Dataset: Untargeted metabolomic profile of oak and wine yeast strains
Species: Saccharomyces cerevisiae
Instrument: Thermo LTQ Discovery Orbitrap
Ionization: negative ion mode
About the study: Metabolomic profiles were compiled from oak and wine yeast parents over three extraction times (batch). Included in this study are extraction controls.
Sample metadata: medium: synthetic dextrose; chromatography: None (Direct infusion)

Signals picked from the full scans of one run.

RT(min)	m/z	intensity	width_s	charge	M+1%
0.05	680.564	4.8e4	4	-	-
0.06	96.960	4.6e5	2	-	-
0.06	195.891	5.7e4	5	-	-
0.07	367.106	9.4e5	2	1	9
0.07	366.110	2.1e5	1	-	-
0.07	325.126	8.0e4	2	-	-
0.07	197.094	2.5e4	7	-	-
0.08	307.195	9.8e5	10	-	-
0.08	306.077	3.8e5	11	1	12
0.08	178.964	2.0e5	10	-	-
0.08	360.971	1.4e5	3	-	-
0.08	328.059	1.3e5	2	-	-
0.08	168.028	1.2e5	2	-	-
0.08	118.943	1.1e5	6	-	-
0.08	299.006	1.1e5	5	-	-
0.08	238.892	1.0e5	3	-	-
0.08	323.190	8.9e4	6	-	-
0.08	174.947	8.5e4	10	-	-
0.08	381.232	7.9e4	13	-	-
0.08	363.111	5.8e4	2	-	-
0.08	276.848	4.7e4	2	-	-
0.08	309.192	3.8e4	4	-	-
0.09	293.180	6.2e5	8	1	15
0.09	379.070	3.4e5	3	1	14
0.09	393.085	1.5e5	3	-	-
0.09	272.089	1.3e5	10	-	-
0.09	285.010	1.1e5	5	-	-
0.09	125.025	1.1e5	4	-	-
0.09	229.012	8.1e4	9	-	-
0.09	238.985	7.6e4	8	-	-
0.09	289.033	7.6e4	10	-	-
0.09	309.175	6.7e4	8	-	-
0.09	190.964	6.2e4	11	-	-
0.09	677.499	6.1e4	13	-	-
0.09	265.996	6.1e4	10	-	-
0.09	294.038	5.9e4	9	-	-
0.09	134.048	5.4e4	13	-	-
0.09	254.875	3.2e4	3	-	-
0.10	111.009	4.0e5	4	-	-
0.10	265.148	3.7e5	9	-	-
0.10	404.045	1.9e5	8	-	-
0.10	571.290	9.3e4	8	-	-
0.10	132.997	9.0e4	8	-	-
0.10	138.981	6.3e4	8	-	-
0.10	374.816	5.2e4	9	-	-
0.10	302.534	5.1e4	3	-	-
0.10	275.018	5.0e4	6	-	-
0.10	485.793	4.1e4	3	-	-
0.10	425.259	3.6e4	3	-	-
0.10	310.012	3.4e4	2	-	-
0.10	210.089	2.8e4	6	-	-
0.10	174.938	9.5e4	9	-	-
0.10	340.204	6.7e4	9	-	-
0.10	191.020	6.6e4	9	-	-
0.10	426.026	6.3e4	3	-	-
0.10	313.045	4.0e4	2	-	-
0.10	242.079	2.3e4	3	-	-
0.11	216.910	2.0e6	7	-	-
0.11	96.970	1.1e6	4	-	-
0.11	279.164	5.3e5	7	1	18
0.11	78.959	4.4e5	9	-	-
0.11	338.989	3.5e5	9	-	-
0.11	336.859	1.8e5	5	-	-
0.11	218.906	1.4e5	7	-	-
0.11	117.037	6.2e4	3	-	-
0.11	472.782	5.6e4	5	-	-
0.11	353.201	4.6e4	4	-	-
0.11	479.070	4.0e4	8	-	-
0.11	321.211	3.9e4	13	-	-
0.11	218.914	3.6e4	5	-	-
0.11	158.926	3.4e4	8	-	-
0.11	680.447	3.3e4	4	-	-
0.11	217.910	2.9e4	4	-	-
0.12	259.023	3.8e5	10	-	-
0.12	118.051	1.0e5	2	-	-
0.12	234.883	7.7e4	6	-	-
0.12	269.213	7.1e4	8	-	-
0.12	458.939	3.9e4	2	-	-
0.12	783.540	3.7e4	19	-	-
0.12	254.079	3.6e4	10	-	-
0.13	281.249	1.3e6	7	1	16
0.13	171.140	5.3e5	7	-	-
0.13	89.025	4.6e5	14	-	-
0.13	196.924	3.4e5	4	-	-
0.13	59.014	1.7e5	10	-	-
0.13	314.877	1.6e5	3	-	-
0.13	143.108	1.6e5	10	-	-
0.13	91.041	1.3e5	8	-	-
0.13	130.088	1.2e5	8	-	-
0.13	330.851	1.2e5	5	-	-
0.13	241.012	6.4e4	8	-	-
0.13	114.057	6.0e4	8	-	-
0.13	263.476	5.0e4	4	-	-
0.13	297.048	4.0e4	3	-	-
0.13	83.014	3.4e4	5	-	-
0.13	129.093	3.2e4	5	-	-
0.13	346.056	2.9e4	2	-	-
0.14	194.928	4.8e6	4	-	-
0.14	255.233	3.9e6	7	1	15
0.14	283.265	2.9e6	8	1	17
0.14	227.202	2.0e6	7	1	13
0.14	253.218	9.3e5	7	1	16
0.14	98.956	7.8e5	7	-	-
0.14	325.185	6.6e5	9	1	20
0.14	271.228	3.8e5	8	-	-
0.14	339.200	3.8e5	9	-	-
0.14	199.171	3.5e5	8	-	-
0.14	299.260	3.3e5	8	1	25
0.14	143.047	1.7e5	9	-	-
0.14	119.035	1.5e5	8	-	-
0.14	127.052	1.2e5	12	-	-
0.14	97.960	1.1e5	5	-	-
0.14	184.986	1.0e5	8	-	-
0.14	356.991	7.1e4	6	-	-
0.14	370.804	3.8e4	4	-	-
0.14	96.961	1.7e7	5	-	-
0.14	79.958	2.1e6	7	-	-
0.14	311.169	4.8e5	9	1	16
0.14	352.833	2.9e5	6	-	-
0.14	116.072	1.2e5	5	-	-
0.14	98.965	1.1e5	6	-	-
0.14	88.041	1.0e5	10	-	-
0.14	297.244	1.0e5	7	-	-
0.14	223.029	9.9e4	11	-	-
0.14	196.932	9.7e4	4	-	-
0.14	282.953	7.5e4	4	-	-
0.14	488.756	6.7e4	4	-	-
0.14	81.954	6.1e4	7	-	-
0.14	426.024	6.0e4	5	-	-
0.14	195.927	5.8e4	4	-	-
0.14	243.197	3.9e4	7	-	-
0.14	326.980	3.1e4	3	-	-
0.15	113.025	3.8e5	13	-	-
0.15	128.036	3.0e5	12	-	-
0.15	368.808	1.7e5	6	-	-
0.15	234.879	1.1e5	6	-	-
0.15	434.930	8.2e4	11	-	-
0.15	118.981	7.8e4	13	-	-
0.15	266.959	7.8e4	6	-	-
0.15	450.801	4.6e4	4	-	-
0.15	172.143	4.0e4	8	-	-
0.15	323.029	3.5e4	4	-	-
0.16	232.884	1.8e6	7	-	-
0.16	101.025	4.3e5	9	-	-
0.16	71.014	2.3e5	12	-	-
0.16	143.036	1.3e5	10	-	-
0.16	87.009	1.1e5	7	-	-
0.16	118.051	1.1e5	9	-	-
0.16	297.153	1.0e5	9	-	-
0.16	378.073	1.0e5	5	-	-
0.16	224.948	8.6e4	9	-	-
0.16	272.232	6.2e4	9	-	-
0.16	164.072	4.6e4	7	-	-
0.16	354.830	4.6e4	6	-	-
0.16	485.784	4.1e4	4	-	-
0.16	183.013	3.3e4	5	-	-
0.16	121.030	2.3e4	3	-	-
0.17	117.037	5.7e4	8	-	-
0.17	156.927	5.4e4	7	-	-
0.17	394.947	3.7e4	3	-	-
0.17	257.240	3.6e4	4	-	-
0.17	176.936	3.4e4	10	-	-
0.17	339.992	2.9e4	5	-	-
0.17	392.089	2.8e4	4	-	-
0.18	194.937	6.8e5	8	-	-
0.18	393.085	1.7e5	5	-	-
0.18	313.239	4.6e4	7	-	-
0.18	406.764	3.6e4	5	-	-
0.18	173.009	3.1e4	2	-	-
0.19	96.970	9.5e5	3	-	-
0.19	85.030	1.3e5	11	-	-
0.19	314.980	1.3e5	11	-	-
0.19	383.115	9.4e4	11	-	-
0.19	390.790	7.8e4	4	-	-
0.19	95.014	6.6e4	11	-	-
0.19	254.959	6.1e4	6	-	-
0.19	241.218	5.8e4	9	-	-
0.19	243.030	4.5e4	2	-	-
0.19	244.014	4.1e4	5	-	-
0.19	277.024	8.1e5	2	-	-
0.19	132.031	4.2e5	5	-	-
0.19	102.056	3.4e5	12	-	-
0.19	277.033	3.0e5	5	-	-
0.19	232.893	2.6e5	9	-	-
0.19	168.991	2.5e5	10	-	-
0.19	272.056	2.3e5	9	-	-
0.19	134.917	1.7e5	8	-	-
0.19	376.945	1.0e5	7	-	-
0.19	326.110	8.3e4	2	-	-
0.19	148.992	4.7e4	8	-	-
0.19	280.995	3.4e4	7	-	-
0.19	316.976	3.2e4	5	-	-
0.19	775.464	2.8e4	5	-	-
0.20	270.840	1.0e5	8	-	-
0.20	495.043	7.8e4	10	-	-
0.20	280.986	6.0e4	6	-	-
0.20	485.792	5.1e4	4	-	-
0.20	281.970	4.0e4	7	-	-
0.20	272.066	3.3e4	3	-	-
0.20	144.067	2.6e4	3	-	-
0.21	254.866	1.4e5	12	-	-
0.21	321.064	8.9e4	4	-	-
0.21	206.938	8.7e4	9	-	-
0.21	450.903	7.8e4	7	-	-
0.21	115.041	7.1e4	11	-	-
0.21	335.080	6.3e4	3	-	-
0.21	321.100	6.0e4	2	-	-
0.21	363.111	5.5e4	5	-	-
0.21	139.008	4.3e4	4	-	-
0.21	699.539	4.2e4	25	-	-
0.22	247.064	1.8e5	4	-	-
0.22	205.053	6.4e4	11	-	-
0.22	302.968	5.8e4	6	-	-
0.22	246.067	5.5e4	2	-	-
0.22	129.020	4.9e4	7	-	-
0.22	290.871	3.7e4	7	-	-
0.22	221.012	3.3e4	3	-	-
0.23	367.106	1.9e6	3	1	12
0.23	146.046	1.3e6	5	1	5
0.23	174.089	4.7e5	12	-	-
0.23	366.109	4.1e5	4	-	-
0.23	307.085	1.4e5	3	-	-
0.23	187.042	7.0e4	4	-	-
0.23	173.094	6.2e4	9	-	-
0.23	277.074	5.5e4	4	-	-
0.23	153.017	5.4e4	7	-	-
0.23	310.012	5.1e4	5	-	-
0.23	101.073	2.5e4	4	-	-
0.23	145.062	1.6e6	12	1	5
0.23	131.083	5.6e5	15	-	-
0.23	325.126	3.2e5	4	-	-
0.23	184.002	1.6e5	8	-	-
0.23	154.063	1.4e5	4	-	-
0.23	354.152	1.1e5	5	-	-
0.23	344.033	1.1e5	5	-	-
0.23	108.997	1.0e5	7	-	-
0.23	292.822	9.5e4	4	-	-
0.23	194.947	7.4e4	11	-	-
0.23	188.057	6.1e4	6	-	-
0.23	141.017	6.0e4	7	-	-
0.23	308.796	4.8e4	4	-	-
0.23	157.032	4.7e4	3	-	-
0.23	244.893	4.2e4	3	-	-
0.23	178.973	3.9e4	8	-	-
0.23	217.013	3.3e4	5	-	-
0.24	104.036	6.9e4	12	-	-
0.24	167.044	6.4e4	8	-	-
0.24	336.962	5.6e4	6	-	-
0.24	316.874	2.6e4	6	-	-
0.25	359.120	2.6e5	5	-	-
0.25	228.920	5.7e4	6	-	-
0.25	225.008	4.1e4	2	-	-
0.26	283.030	8.8e4	5	-	-
0.26	212.045	4.8e4	7	-	-
0.27	361.008	2.6e4	2	-	-
0.28	195.885	6.4e4	14	-	-
0.28	216.125	4.7e4	9	-	-
0.28	196.071	3.6e4	8	-	-
0.28	161.046	1.9e5	13	-	-
0.29	179.057	9.2e5	9	1	5
0.29	281.108	1.1e5	8	-	-
0.29	59.050	9.8e4	8	-	-
0.29	183.018	8.0e4	7	-	-
0.29	156.991	8.0e4	9	-	-
0.29	158.971	7.2e4	5	-	-
0.29	251.098	6.0e4	8	-	-
0.29	256.855	4.0e4	4	-	-
0.29	149.046	3.4e4	6	-	-
0.29	285.271	3.0e4	4	-	-
0.30	268.860	5.2e4	9	-	-
0.30	252.886	4.2e4	11	-	-
0.30	288.875	3.1e4	2	-	-
0.30	317.162	3.0e4	3	-	-
0.30	235.041	3.0e4	3	-	-
0.30	316.858	2.3e4	4	-	-
0.31	346.837	4.1e4	3	-	-
0.31	87.555	2.4e4	5	-	-
0.32	195.887	6.4e4	17	-	-
0.32	196.951	3.5e4	15	-	-
0.32	290.842	5.5e4	7	-	-
0.32	330.864	3.5e4	9	-	-
0.35	292.827	4.0e4	7	-	-
0.35	680.509	3.5e4	4	-	-
0.35	304.849	3.2e4	4	-	-
0.36	147.068	6.1e4	8	-	-
0.36	211.061	5.0e4	15	-	-
0.36	336.817	4.8e4	7	-	-
0.36	376.814	2.5e4	4	-	-
0.36	66.085	2.7e4	16	-	-
0.37	274.868	3.5e4	4	-	-
0.38	485.794	4.9e4	8	-	-
0.38	317.161	3.8e4	7	-	-
0.39	270.849	1.0e5	9	-	-
0.39	318.901	9.2e4	11	-	-
0.39	266.881	3.4e4	3	-	-
0.41	238.860	6.1e4	12	-	-
0.41	230.950	7.7e4	11	-	-
0.41	348.826	5.9e4	11	-	-
0.41	252.961	3.5e4	4	-	-
0.41	308.837	2.9e4	9	-	-
0.41	323.190	2.7e4	4	-	-
0.42	94.981	2.9e6	17	-	-
0.42	220.888	8.3e5	15	-	-
0.42	236.861	2.7e5	14	-	-
0.42	160.950	2.6e5	10	-	-
0.42	116.960	2.2e5	10	-	-
0.42	159.007	1.4e5	21	-	-
0.42	320.844	1.2e5	13	-	-
0.42	358.800	9.9e4	4	-	-
0.42	198.906	8.4e4	14	-	-
0.42	308.928	6.5e4	20	-	-
0.42	154.916	6.2e4	11	-	-
0.42	132.937	5.0e4	19	-	-
0.42	248.870	4.0e4	12	-	-
0.42	101.061	2.6e4	4	-	-
0.43	342.826	2.1e5	12	-	-
0.43	157.064	1.6e5	21	-	-
0.43	276.854	1.6e5	12	-	-
0.43	145.099	7.8e4	9	-	-
0.43	211.914	2.9e4	7	-	-
0.45	354.832	5.7e4	12	-	-
0.45	250.145	2.3e4	5	-	-
0.45	115.017	1.3e5	18	-	-
0.45	222.886	1.1e5	13	-	-
0.45	322.883	2.6e4	2	-	-
0.45	87.556	2.2e4	4	-	-
0.46	196.963	7.0e4	17	-	-
0.46	317.025	4.2e4	6	-	-
0.46	78.967	4.0e4	9	-	-
0.48	76.970	1.0e6	18	-	-
0.48	173.105	1.5e5	24	-	-
0.48	298.865	5.3e4	3	-	-
0.48	195.087	4.7e4	15	-	-
0.48	256.873	3.3e4	15	-	-
0.48	205.007	3.3e4	3	-	-
0.48	294.868	2.7e4	5	-	-
0.49	376.814	3.6e4	5	-	-
0.50	173.958	3.6e4	6	-	-
0.50	316.828	2.1e4	4	-	-
0.51	262.878	4.7e4	7	-	-
0.52	699.535	4.2e4	2	-	-
0.52	360.839	3.7e4	11	-	-
0.54	76.970	8.0e5	2	-	-
0.55	178.964	3.4e4	9	-	-
0.56	317.161	3.0e4	6	-	-
0.57	783.546	3.9e4	12	-	-
0.58	94.981	2.8e6	10	-	-
0.58	211.061	3.5e4	2	-	-
0.59	195.887	6.7e4	12	-	-
0.59	173.958	4.2e4	7	-	-
0.60	145.104	2.7e4	4	-	-
0.61	195.087	5.1e4	8	-	-
0.61	76.964	3.9e4	5	-	-
0.61	699.544	3.8e4	3	-	-
0.61	680.450	3.7e4	6	-	-
0.63	381.232	4.0e4	6	-	-
0.63	298.865	2.7e4	4	-	-
0.63	322.884	4.3e4	5	-	-
0.63	354.835	3.5e4	8	-	-
0.63	274.881	2.7e4	4	-	-
0.67	382.819	3.0e4	4	-	-
0.67	195.895	5.3e4	3	-	-
0.67	316.795	2.9e4	5	-	-
0.71	316.853	1.9e4	5	-	-
0.71	100.986	1.3e5	7	-	-
0.71	323.190	3.5e4	5	-	-
